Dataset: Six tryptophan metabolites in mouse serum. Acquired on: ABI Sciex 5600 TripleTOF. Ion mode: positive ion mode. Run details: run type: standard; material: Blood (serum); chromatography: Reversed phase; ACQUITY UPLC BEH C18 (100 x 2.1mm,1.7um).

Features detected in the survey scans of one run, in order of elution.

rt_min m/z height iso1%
0.87 84.9594 1.2e3 -
0.99 351.1812 1.1e3 -
1.25 79.0207 3.2e4 7
1.30 63.9975 7.5e3 2
1.30 256.9597 2.7e3 -
1.30 101.0028 1.2e3 -
1.30 61.0103 1.1e3 -
1.30 62.9898 8.9e2 -
1.34 195.9485 2.0e3 -
1.34 178.9458 1.7e3 -
1.38 245.9677 1.2e3 8
1.64 141.9582 1.9e3 -
1.94 108.0804 1.0e3 -
2.12 160.0752 6.7e4 13
2.20 130.9660 1.1e3 -
2.68 366.1445 8.2e3 20
3.07 209.0916 3.2e4 -
3.11 366.1434 1.5e3 -
3.50 162.0548 7.3e3 -
3.89 206.0447 6.2e4 13
3.89 188.0705 4.7e4 -
3.89 228.0266 2.3e3 -
3.89 160.0388 1.8e3 -
3.89 132.0443 8.7e2 -
3.89 304.9612 8.6e2 -
4.10 146.0598 5.5e3 -
4.32 144.0804 1.1e5 13
4.32 161.1071 8.3e3 -
4.36 190.0499 7.6e4 15
4.36 195.0808 6.9e3 -
4.36 146.0590 3.8e3 11
4.36 212.0324 2.8e3 -
4.36 391.2835 1.3e3 17
4.36 162.0549 1.2e3 -
4.66 366.1454 1.3e3 24
4.71 305.1577 1.8e3 -
4.75 146.0596 9.9e2 -
5.14 349.1836 3.1e3 -
5.14 370.1402 9.9e2 -
5.44 162.0544 1.0e5 -
5.44 146.0598 9.9e2 -
5.74 359.1006 4.6e3 -
6.04 134.0596 4.7e4 10
6.04 232.9770 1.8e3 -
6.48 206.0810 3.9e4 12
6.48 228.0632 1.1e4 -
6.48 188.0706 5.8e3 -
6.48 130.0645 5.2e3 -
6.48 160.0753 3.9e3 -
6.48 301.0280 2.0e3 -
6.48 525.2870 1.1e3 -
6.69 162.0549 2.3e4 -
6.69 144.0442 4.7e3 -
6.87 146.0597 5.2e4 11
6.87 118.0650 1.0e4 -
6.99 354.1456 1.4e3 -
7.30 176.0705 2.1e4 13
7.30 130.0649 1.2e4 11
7.30 175.0627 1.5e3 -
7.34 321.1309 4.8e3 13
7.34 149.0447 4.5e3 -
7.56 148.0750 6.3e4 14
7.56 246.9929 2.2e3 -
7.56 130.0647 1.2e3 -
7.56 321.1305 1.1e3 -
7.56 147.0671 8.8e2 -
7.60 185.1148 5.3e3 5
7.60 146.0597 1.3e3 -
7.90 136.0747 9.3e2 -
8.07 288.1493 9.1e3 -
8.16 170.0601 9.0e3 11
8.16 188.0706 8.3e3 12
8.29 202.2164 1.0e3 -
8.46 243.0820 9.3e2 -
8.59 190.0859 2.7e4 -
8.59 130.0646 1.8e4 -
8.59 172.0757 4.0e3 12
8.59 189.0783 2.7e3 -
8.59 261.0082 1.4e3 -
8.63 331.2102 1.0e3 -
9.71 188.0704 4.7e3 12
10.06 213.1092 1.4e4 11
10.19 211.1326 3.2e3 -
10.19 233.1144 2.9e3 12
10.36 158.9610 2.0e3 -
10.40 226.1802 1.6e3 20
10.40 266.1725 1.1e3 -
10.40 244.1905 9.0e2 -
10.49 277.0407 1.9e4 -
10.49 279.0375 7.5e3 -
10.49 299.0224 5.2e3 -
10.49 301.0194 2.1e3 -
10.49 388.9879 1.5e3 -
10.62 319.1610 4.2e3 22
10.66 213.1458 9.8e2 -
11.14 112.9553 1.1e3 -
11.74 250.1775 4.1e3 15
11.74 228.1954 2.5e3 15
11.79 158.1534 9.0e2 -
11.83 281.0508 1.4e3 -
12.04 223.0635 3.3e3 -
12.09 274.2734 3.1e4 -
12.26 309.1300 9.8e3 14
12.26 332.2067 1.1e3 29
12.30 353.1565 3.4e3 19
12.30 245.0779 1.8e3 -
12.35 397.1822 5.3e3 22
12.35 441.2081 4.1e3 24
12.39 485.2340 1.7e3 22
12.48 409.1613 3.4e3 26
12.48 432.2369 1.7e3 -
12.48 387.1792 1.1e3 -
12.52 520.3384 1.9e3 35
12.56 526.2913 2.9e3 31
12.78 415.2119 3.6e3 -
12.82 502.2917 2.8e3 -
12.82 241.1413 1.0e3 -
12.86 507.3611 1.3e3 -
12.91 877.5742 1.2e3 30
12.91 478.2911 1.2e3 -
13.04 339.1793 1.0e3 -
13.08 415.2109 2.0e4 24
13.08 437.1929 1.8e4 -
13.08 432.2386 2.7e3 -
13.08 436.7752 1.5e3 -
13.12 195.1014 3.9e3 -
13.12 167.0705 2.8e3 -
13.12 797.5852 1.8e3 -
13.12 876.5673 1.8e3 -
13.12 805.5714 1.6e3 -
13.12 816.8252 1.2e3 -
13.12 780.5710 9.8e2 -
13.17 908.5021 1.3e3 -
13.17 753.5604 8.6e2 -
13.21 526.2925 2.8e3 48
13.21 502.2913 2.7e3 31
13.21 833.6457 1.4e3 -
13.21 568.3370 1.3e3 -
13.21 758.5669 1.1e3 -
13.21 807.5685 9.8e2 -
13.25 524.3692 3.1e3 31
13.25 829.5732 1.4e3 -
13.25 760.6494 1.4e3 -
13.25 822.5797 1.1e3 -
13.25 546.3503 1.0e3 -
13.30 888.5251 1.8e3 -
13.30 793.5514 1.5e3 -
13.30 821.6306 1.4e3 -
13.30 745.5590 1.0e3 -
13.30 936.5124 9.0e2 -
13.30 479.3317 9.0e2 -
13.34 785.1050 2.0e3 -
13.34 786.4883 1.3e3 -
13.34 122.0957 1.2e3 -
13.34 877.5646 1.1e3 -
13.34 249.1843 9.5e2 -
13.34 496.3398 9.2e2 -
13.38 660.3133 1.9e3 -
13.38 859.5953 1.6e3 -
13.38 850.5686 1.1e3 -
13.38 758.1657 9.8e2 -
13.43 744.5492 2.5e3 -
13.43 824.6136 2.4e3 -
13.43 508.3666 1.1e3 -
13.43 409.2554 1.0e3 -
13.47 747.6070 4.0e3 -
13.47 768.5727 3.0e3 -
13.47 792.5527 2.7e3 -
13.47 796.7485 2.7e3 -
13.47 786.4413 2.0e3 -
13.47 892.8654 1.3e3 -
13.51 797.6031 3.3e3 -
13.51 818.5857 2.0e3 -
13.51 878.5021 1.3e3 -
13.51 785.5853 1.3e3 -
13.51 759.5723 1.0e3 -
13.56 422.7619 3.7e3 -
13.56 797.6222 2.0e3 -
13.56 730.5706 1.9e3 -
13.56 825.5599 1.8e3 53
13.56 447.2613 9.2e2 -
13.56 849.0549 8.7e2 -
13.60 826.5740 3.2e3 -
13.60 768.5494 2.5e3 -
13.60 799.5997 2.2e3 -
13.60 817.0629 1.8e3 -
13.60 871.8719 1.7e3 -
13.60 413.7805 1.5e3 -
13.60 921.2703 1.1e3 -
13.60 803.5478 1.0e3 -
13.64 789.6073 2.1e4 31
13.64 815.5593 5.0e3 88
13.64 809.0836 3.5e3 -
13.64 825.6146 2.7e3 -
13.64 840.5658 2.6e3 -
13.64 775.6006 2.4e3 -
13.64 794.6055 2.4e3 -
13.64 661.3052 1.9e3 -
13.64 446.2638 1.9e3 -
13.64 862.6306 1.7e3 -
